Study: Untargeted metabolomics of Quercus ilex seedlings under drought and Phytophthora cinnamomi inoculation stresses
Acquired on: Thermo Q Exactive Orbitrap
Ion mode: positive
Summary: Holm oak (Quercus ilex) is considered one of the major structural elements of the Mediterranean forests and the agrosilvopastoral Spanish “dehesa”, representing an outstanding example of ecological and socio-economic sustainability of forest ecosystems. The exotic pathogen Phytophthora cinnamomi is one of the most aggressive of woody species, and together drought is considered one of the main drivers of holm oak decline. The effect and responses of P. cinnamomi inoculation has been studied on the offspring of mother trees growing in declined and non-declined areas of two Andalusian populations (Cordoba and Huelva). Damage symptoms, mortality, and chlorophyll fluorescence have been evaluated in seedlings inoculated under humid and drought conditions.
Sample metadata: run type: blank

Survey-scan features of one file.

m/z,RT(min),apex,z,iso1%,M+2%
87.080,11.81,7.1e7,-,-,-
133.034,11.84,8.9e7,-,-,-
631.574,11.84,8.7e6,1,41,10
84.959,11.85,3.0e7,-,-,-
87.080,11.85,7.3e7,-,-,-
133.034,11.88,9.2e7,-,-,-
84.959,11.90,3.2e7,-,-,-
149.023,11.90,3.2e6,1,11,-
87.080,11.95,7.4e7,-,-,-
125.986,11.96,1.3e7,-,-,-
133.034,12.00,9.9e7,-,-,-
84.959,12.01,3.1e7,-,-,-
149.023,12.02,2.6e6,-,-,-
90.976,12.03,2.7e7,-,-,-
133.034,12.04,9.9e7,-,-,-
84.959,12.06,3.2e7,-,-,-
961.803,12.08,5.0e6,1,68,23
569.380,12.09,5.7e6,1,42,7
497.396,12.11,4.6e7,1,33,6
513.370,12.11,1.2e7,1,36,6
685.435,12.11,8.3e6,1,43,11
492.440,12.11,3.4e6,1,39,-
722.526,12.11,2.5e6,1,55,-
663.452,12.11,2.2e6,1,43,-
87.080,12.14,7.2e7,-,-,-
84.959,12.14,3.3e7,-,-,-
929.824,12.16,2.7e6,1,63,25
133.034,12.16,1.1e8,-,-,-
90.976,12.17,2.8e7,-,-,-
133.034,12.24,1.1e8,-,-,-
87.080,12.27,7.3e7,-,-,-
84.959,12.27,3.4e7,-,-,-
87.080,12.28,6.5e7,-,-,-
84.959,12.31,3.2e7,-,-,-
90.976,12.34,2.9e7,-,-,-
226.951,12.34,2.0e7,-,-,-
203.052,12.34,1.3e7,1,8,-
133.034,12.34,1.2e8,-,-,-
133.034,12.36,1.1e8,-,-,-
87.080,12.38,7.2e7,-,-,-
362.926,12.40,3.0e6,-,-,-
133.034,12.41,1.2e8,-,-,-
84.959,12.42,3.5e7,-,-,-
173.078,12.44,5.7e6,-,-,-
133.034,12.45,1.2e8,-,-,-
74.096,12.46,1.8e7,-,-,-
133.034,12.47,1.2e8,-,-,-
90.976,12.47,3.0e7,-,-,-
158.964,12.47,2.0e7,-,-,-
163.013,12.47,2.6e6,-,-,-
430.913,12.47,2.2e6,-,-,-
87.080,12.48,6.9e7,-,-,-
84.959,12.48,3.2e7,-,-,-
90.976,12.50,2.8e7,-,-,-
84.960,12.54,3.6e7,-,-,-
424.896,12.55,2.9e6,-,-,-
149.023,12.57,3.4e6,-,-,-
133.034,12.62,1.3e8,-,-,-
108.081,12.62,2.0e6,-,-,-
122.096,12.62,2.7e6,-,-,-
87.080,12.64,6.7e7,-,-,-
84.959,12.64,3.3e7,-,-,-
102.128,12.64,9.9e6,-,-,-
202.180,12.64,3.9e6,-,-,-
288.922,12.64,9.1e6,-,-,-
356.909,12.65,4.1e6,-,-,-
236.071,12.65,2.4e6,-,-,-
202.113,12.66,1.4e7,-,-,-
88.112,12.67,7.6e6,-,-,-
90.976,12.68,2.9e7,-,-,-
220.934,12.68,1.1e7,-,-,-
304.299,12.68,2.1e6,-,-,-
232.917,12.70,2.6e6,-,-,-
116.143,12.70,2.5e6,-,-,-
201.110,12.71,1.7e8,-,-,-
133.034,12.71,1.3e8,-,-,-
87.080,12.71,6.8e7,-,-,-
142.948,12.71,1.7e7,-,-,-
294.938,12.71,5.1e6,-,-,-
158.154,12.73,2.2e6,-,-,-
281.048,12.74,2.2e6,-,-,-
133.034,12.75,1.2e8,-,-,-
300.904,12.75,2.1e6,-,-,-
569.432,12.76,2.7e7,1,38,10
548.503,12.76,1.1e7,1,37,7
475.414,12.76,2.6e6,1,33,-
560.503,12.76,2.5e6,1,34,-
576.534,12.76,2.0e6,-,-,-
553.459,12.76,8.5e7,1,38,7
164.930,12.77,1.1e7,-,-,-
151.045,12.77,4.2e6,-,-,-
137.066,12.77,3.5e6,-,-,-
84.959,12.78,3.4e7,-,-,-
87.080,12.79,7.0e7,-,-,-
84.959,12.81,3.3e7,-,-,-
84.959,12.83,3.2e7,-,-,-
84.959,12.91,3.9e7,-,-,-
129.052,12.91,7.6e6,-,-,-
215.052,12.92,3.6e6,-,-,-
183.099,12.95,4.3e6,-,-,-
